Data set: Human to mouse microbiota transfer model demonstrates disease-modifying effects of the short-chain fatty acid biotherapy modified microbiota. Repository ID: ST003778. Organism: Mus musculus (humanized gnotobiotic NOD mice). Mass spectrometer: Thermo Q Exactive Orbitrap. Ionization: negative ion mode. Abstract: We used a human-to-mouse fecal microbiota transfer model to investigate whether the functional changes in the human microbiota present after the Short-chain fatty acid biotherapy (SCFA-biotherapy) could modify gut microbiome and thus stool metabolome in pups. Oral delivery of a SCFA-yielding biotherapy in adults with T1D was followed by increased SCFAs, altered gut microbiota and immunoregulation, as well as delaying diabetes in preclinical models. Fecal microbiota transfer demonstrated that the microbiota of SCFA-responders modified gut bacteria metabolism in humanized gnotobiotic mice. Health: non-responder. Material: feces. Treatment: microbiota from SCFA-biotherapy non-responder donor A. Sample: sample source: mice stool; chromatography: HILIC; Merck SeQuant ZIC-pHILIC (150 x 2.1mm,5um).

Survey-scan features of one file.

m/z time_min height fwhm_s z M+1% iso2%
144.0665 14.29 6.5e5 24 - - -
196.0536 14.29 6.4e5 28 - - -
262.0389 14.29 4.9e5 41 - - -
274.1291 14.30 1.6e6 20 - - -
293.0993 14.30 1.1e6 20 - - -
401.1197 14.30 3.0e5 18 - - -
295.0921 14.30 2.9e5 11 - - -
96.9696 14.32 2.2e6 20 - - -
487.3052 14.32 1.5e6 118 - - -
392.1937 14.32 5.2e5 16 - - -
275.0540 14.32 3.9e5 16 - - -
131.0460 14.33 3.1e5 20 - - -
377.1676 14.33 2.7e5 21 - - -
218.0668 14.35 2.4e6 17 1 8 -
250.0932 14.35 1.9e6 55 1 10 -
218.0103 14.35 7.1e5 23 - - -
340.1250 14.35 6.6e5 68 - - -
250.0387 14.35 2.9e5 26 - - -
289.0694 14.36 7.8e5 17 - - -
489.3026 14.36 5.8e5 23 1 31 -
237.1243 14.36 4.3e5 18 - - -
488.3082 14.36 4.2e5 26 - - -
313.1144 14.36 3.8e5 25 - - -
267.1349 14.36 2.7e5 20 - - -
134.8653 14.36 2.5e5 21 - - -
376.1013 14.36 2.3e5 34 - - -
98.9667 14.38 9.2e5 20 - - -
328.0888 14.38 7.8e5 18 - - -
320.0441 14.38 4.9e5 27 - - -
464.2149 14.38 3.5e5 16 - - -
377.0853 14.38 3.2e5 18 - - -
256.0822 14.38 3.0e5 27 - - -
416.1734 14.39 2.4e5 40 - - -
230.0668 14.41 1.5e6 63 - - -
253.0932 14.41 6.4e5 19 - - -
382.1977 14.41 3.3e5 19 - - -
277.1403 14.41 2.7e5 15 - - -
412.0915 14.41 2.5e5 25 - - -
314.0871 14.41 2.3e5 80 - - -
187.0248 14.43 3.7e5 20 - - -
254.0782 14.43 2.7e5 15 - - -
314.0552 14.43 2.6e5 30 - - -
285.1117 14.43 2.6e5 21 - - -
259.0707 14.43 2.4e5 24 - - -
306.1385 14.44 4.4e5 21 - - -
203.0672 14.46 2.5e6 17 1 7 -
206.0569 14.46 1.2e6 39 1 10 -
466.1189 14.46 7.4e5 20 - - -
237.0073 14.46 3.6e5 19 - - -
167.0348 14.46 2.6e5 43 - - -
357.1431 14.46 2.3e5 32 - - -
341.1089 14.47 2.4e6 46 1 14 -
255.0509 14.47 8.3e5 49 - - -
315.0718 14.47 7.6e5 18 - - -
256.0938 14.47 6.9e5 24 - - -
228.0511 14.47 3.3e5 60 - - -
171.0298 14.47 3.2e5 46 - - -
173.0453 14.49 1.1e6 23 - - -
356.1458 14.49 9.0e5 20 - - -
201.1242 14.49 4.3e5 21 - - -
249.0973 14.49 4.2e5 42 - - -
145.0505 14.49 4.0e5 64 - - -
124.0072 14.49 3.1e5 26 - - -
118.0509 14.50 2.1e6 18 - - -
267.0292 14.50 4.6e5 23 - - -
299.0783 14.50 2.7e5 43 - - -
278.0880 14.52 6.5e5 28 - - -
155.0349 14.52 2.3e5 58 - - -
217.0287 14.53 1.6e6 18 - - -
419.1309 14.53 7.7e5 18 - - -
176.0440 14.53 6.9e5 17 - - -
430.1579 14.53 6.2e5 16 - - -
404.1784 14.53 5.0e5 15 - - -
163.0733 14.53 2.8e5 16 - - -
165.0191 14.55 1.6e6 26 - - -
286.0597 14.55 1.0e6 68 - - -
228.1184 14.55 5.9e5 25 - - -
467.1408 14.55 5.4e5 69 - - -
123.0613 14.55 5.4e5 14 - - -
415.1708 14.56 9.4e5 36 - - -
216.0361 14.56 4.1e5 17 - - -
334.1261 14.56 3.0e5 18 - - -
183.0296 14.56 2.3e5 34 - - -
260.0771 14.58 5.9e5 70 - - -
227.0230 14.58 4.9e5 19 - - -
238.0386 14.58 4.4e5 26 - - -
226.0831 14.58 4.1e5 16 - - -
225.0613 14.58 2.8e5 49 - - -
207.1138 14.58 2.5e5 13 - - -
316.0680 14.58 2.4e5 21 - - -
309.1077 14.58 2.3e5 21 - - -
376.1239 14.58 2.3e5 14 - - -
340.1501 14.59 5.2e5 13 - - -
121.0294 14.59 4.5e5 26 - - -
221.0779 14.59 3.5e5 36 - - -
206.0668 14.59 3.1e5 17 - - -
308.0987 14.61 8.5e5 38 - - -
425.1673 14.61 5.0e5 26 1 26 -
502.2045 14.61 2.4e5 15 - - -
285.0285 14.62 1.2e6 17 - - -
311.0559 14.62 5.5e5 36 - - -
501.1448 14.62 2.3e5 39 - - -
193.0352 14.64 2.3e6 28 - - -
164.0716 14.64 1.2e6 17 - - -
314.1356 14.64 1.2e6 16 - - -
239.0771 14.64 7.8e5 32 - - -
247.0459 14.64 4.3e5 32 - - -
277.0561 14.64 3.9e5 25 - - -
215.0227 14.64 3.2e5 17 - - -
358.1617 14.64 2.5e5 18 - - -
368.0984 14.64 2.4e5 15 - - -
223.1087 14.65 8.1e5 13 - - -
271.1294 14.65 6.8e5 18 - - -
362.1086 14.65 2.6e5 27 - - -
270.0612 14.67 9.7e5 23 - - -
367.1032 14.67 2.7e5 42 - - -
225.0073 14.68 1.0e6 65 - - -
248.0773 14.68 7.6e5 54 - - -
244.0823 14.68 7.6e5 20 - - -
329.0859 14.68 4.6e5 25 - - -
446.1776 14.68 3.8e5 18 - - -
204.0511 14.70 1.7e6 17 - - -
216.0510 14.70 8.5e5 40 - - -
222.9916 14.70 7.3e5 16 - - -
243.0619 14.70 4.5e5 27 - - -
210.0405 14.70 3.4e5 50 - - -
202.0832 14.71 1.7e6 17 - - -
200.0563 14.71 1.6e6 40 - - -
340.0802 14.71 2.7e5 14 - - -
187.1086 14.73 1.1e6 15 - - -
299.0407 14.73 9.5e5 18 - - -
173.0566 14.73 9.0e5 16 - - -
161.0560 14.73 4.0e5 17 - - -
416.1189 14.73 3.7e5 30 - - -
211.0821 14.74 4.3e5 22 - - -
227.1036 14.76 1.0e6 91 - - -
264.1087 14.76 9.0e5 16 - - -
315.1305 14.76 5.0e5 20 - - -
326.0866 14.76 3.3e5 11 - - -
88.0402 14.77 1.4e6 9 - - -
199.0611 14.77 1.1e6 36 - - -
321.0717 14.77 6.8e5 15 1 17 -
316.1151 14.79 1.0e6 62 1 12 -
288.0820 14.79 6.6e5 28 - - -
408.1504 14.79 4.3e5 36 - - -
92.0474 14.79 3.6e5 15 - - -
279.0178 14.79 3.5e5 21 - - -
146.0635 14.79 3.1e5 6 - - -
132.0665 14.79 2.4e5 18 - - -
259.0820 14.80 5.0e5 21 - - -
349.1611 14.80 3.3e5 34 - - -
88.0402 14.82 1.6e6 10 - - -
231.0983 14.82 3.9e5 16 - - -
335.1458 14.84 1.5e6 19 - - -
146.0336 14.84 6.0e5 15 - - -
276.0722 14.84 4.6e5 30 - - -
312.1199 14.84 3.9e5 14 - - -
384.1151 14.84 2.5e5 36 - - -
204.0875 14.85 3.6e5 16 - - -
330.0988 14.85 2.8e5 12 - - -
231.0620 14.85 2.6e5 10 - - -
451.1575 14.85 2.4e5 16 - - -
222.0440 14.87 1.1e6 39 - - -
146.0413 14.87 1.1e6 5 - - -
102.0559 14.87 9.8e5 20 - - -
290.0702 14.87 9.6e5 17 - - -
257.1251 14.87 4.6e5 17 - - -
346.1127 14.87 3.8e5 21 - - -
186.0264 14.87 3.5e5 16 - - -
146.0236 14.87 3.2e5 15 - - -
272.1245 14.87 2.9e5 28 - - -
325.0345 14.87 2.6e5 20 - - -
152.0595 14.88 2.5e6 15 - - -
234.0617 14.88 6.8e5 29 - - -
297.0827 14.88 4.1e5 21 - - -
185.0567 14.88 3.9e5 15 - - -
315.0821 14.88 3.7e5 9 - - -
208.0205 14.88 2.8e5 20 - - -
373.1357 14.88 2.6e5 19 - - -
415.1824 14.90 1.2e6 44 - - -
297.1454 14.90 6.1e5 15 - - -
246.0612 14.90 5.6e5 59 - - -
153.0554 14.90 3.8e5 20 - - -
216.0599 14.90 3.7e5 16 - - -
300.0479 14.90 2.5e5 8 - - -
336.1486 14.90 2.4e5 17 - - -
241.0021 14.91 6.5e5 17 - - -
326.1089 14.91 6.3e5 25 - - -
202.0032 14.91 4.9e5 16 - - -
270.1095 14.91 3.5e5 18 - - -
291.0706 14.91 3.3e5 52 - - -
147.0431 14.91 3.0e5 15 - - -
484.1662 14.91 2.5e5 82 - - -
137.0243 14.91 2.5e5 31 - - -
303.0718 14.93 1.2e6 25 - - -
306.0494 14.93 1.2e6 14 1 13 -
301.0541 14.93 9.6e5 20 - - -
232.0457 14.93 5.9e5 19 - - -
280.0490 14.93 3.9e5 18 - - -
300.0849 14.93 3.8e5 25 - - -
